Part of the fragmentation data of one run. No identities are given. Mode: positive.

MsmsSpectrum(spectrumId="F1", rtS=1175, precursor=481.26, masses=np.array([481.26, 481.33, 269.07, 345.23, 129.78, 172.10, 233.91, 161.02, 158.08, 193.07, 226.87, 211.70, 287.23, 380.69, 420.18, 223.99, 250.88, 481.16, 200.13, 263.19, 276.84, 139.05]), heights=np.array([999, 110, 87, 87, 77, 75, 71, 66, 65, 65, 65, 64, 63, 63, 63, 62, 62, 62, 61, 61, 61, 60]))

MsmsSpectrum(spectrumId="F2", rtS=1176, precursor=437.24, masses=np.array([437.24, 267.11, 353.91, 244.11, 390.01, 437.31, 232.29, 302.95, 315.17, 242.94, 160.94, 376.97, 275.87, 262.83, 238.95, 409.08, 435.29, 119.21, 171.96, 214.00, 121.39, 213.01]), heights=np.array([999, 117, 116, 104, 99, 99, 98, 96, 96, 95, 90, 90, 88, 85, 81, 81, 81, 80, 80, 80, 78, 78]))

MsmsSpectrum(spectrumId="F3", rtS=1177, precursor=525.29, masses=np.array([525.29, 135.01, 158.09, 270.93, 290.84, 212.09, 429.41, 438.21, 237.91, 241.10, 177.02, 497.84, 525.40, 297.81, 331.59, 522.31, 217.04, 523.28, 121.96, 346.87, 408.11, 80.15]), heights=np.array([999, 137, 102, 100, 100, 99, 99, 99, 97, 97, 96, 96, 94, 85, 85, 85, 83, 83, 82, 82, 82, 80]))

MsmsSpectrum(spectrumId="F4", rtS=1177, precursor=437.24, masses=np.array([437.24, 172.10, 231.63, 184.89, 414.01, 263.10, 158.08, 401.29, 229.19, 315.80, 132.99, 174.91, 303.22, 349.98, 350.76, 185.12, 333.93, 152.95, 186.11, 205.05, 198.86, 196.04]), heights=np.array([999, 148, 134, 112, 101, 98, 94, 94, 92, 92, 91, 91, 87, 87, 87, 86, 86, 84, 84, 83, 81, 80]))

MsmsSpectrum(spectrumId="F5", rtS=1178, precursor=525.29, masses=np.array([525.29, 525.36, 280.65, 206.89, 388.75, 253.98, 184.89, 309.00, 358.66, 120.99, 226.40, 213.91, 241.12, 382.13, 364.92, 372.92, 413.19, 293.21, 109.10, 210.91, 393.28, 520.88]), heights=np.array([999, 124, 100, 92, 90, 86, 80, 77, 77, 76, 74, 70, 70, 70, 69, 69, 69, 67, 66, 66, 66, 66]))

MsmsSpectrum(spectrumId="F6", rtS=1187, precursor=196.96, masses=np.array([134.96, 120.94, 135.96, 109.96, 119.93, 113.94, 68.08, 152.96, 136.95, 137.93, 63.95, 126.97, 104.93, 106.93, 153.95, 89.94, 110.98, 134.92, 131.06, 114.95, 113.96, 154.95]), heights=np.array([999, 223, 198, 183, 181, 158, 151, 139, 137, 130, 120, 120, 118, 118, 117, 115, 115, 115, 113, 110, 108, 108]))

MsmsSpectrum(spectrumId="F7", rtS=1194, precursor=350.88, masses=np.array([134.96, 220.91, 174.90, 222.86, 178.87, 349.18, 142.95, 152.97, 265.89, 224.86, 156.89, 230.89, 285.08, 186.91, 249.90, 173.52, 178.94, 202.89, 258.87, 260.88, 138.72, 248.90]), heights=np.array([999, 309, 291, 275, 237, 226, 217, 200, 189, 178, 175, 166, 166, 160, 155, 153, 151, 151, 151, 146, 136, 135]))

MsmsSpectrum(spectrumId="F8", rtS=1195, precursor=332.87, masses=np.array([134.96, 178.91, 176.91, 208.89, 226.89, 172.10, 161.89, 142.95, 151.95, 133.96, 165.01, 194.92, 186.11, 178.95, 266.88, 193.87, 164.86, 286.88, 196.96, 160.87, 194.97, 143.00]), heights=np.array([999, 472, 393, 232, 227, 223, 221, 188, 187, 183, 181, 181, 179, 172, 165, 155, 154, 152, 148, 146, 146, 145]))

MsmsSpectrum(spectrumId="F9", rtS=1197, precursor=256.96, masses=np.array([134.96, 152.97, 150.95, 178.95, 196.96, 181.91, 132.96, 133.96, 154.96, 178.91, 102.93, 163.88, 120.94, 132.94, 179.95, 136.95, 176.91, 161.89, 135.96, 150.97, 58.30, 196.92]), heights=np.array([999, 183, 131, 104, 99, 78, 72, 71, 66, 60, 58, 57, 50, 49, 45, 45, 43, 41, 38, 37, 36, 33]))

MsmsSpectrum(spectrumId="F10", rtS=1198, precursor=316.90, masses=np.array([162.97, 180.99, 134.96, 240.99, 181.98, 212.91, 163.98, 172.10, 194.97, 118.94, 231.87, 194.90, 77.35, 178.94, 103.09, 143.95, 267.90, 84.45, 95.64, 135.00, 150.95, 110.35]), heights=np.array([999, 405, 179, 141, 120, 107, 105, 100, 90, 82, 82, 81, 80, 77, 75, 71, 71, 67, 67, 67, 67, 66]))

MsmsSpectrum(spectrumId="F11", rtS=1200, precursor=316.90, masses=np.array([162.97, 180.99, 240.99, 158.08, 198.99, 178.91, 315.18, 212.90, 190.87, 142.95, 194.89, 254.07, 160.99, 134.96, 230.92, 256.89, 241.03, 172.10, 72.77, 163.98, 84.57, 232.87]), heights=np.array([999, 553, 170, 110, 103, 100, 99, 93, 85, 83, 83, 83, 75, 74, 74, 70, 69, 66, 65, 62, 61, 60]))

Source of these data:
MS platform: maXis
Run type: blank
Study: Cave Bacteria Metabolic Profiling
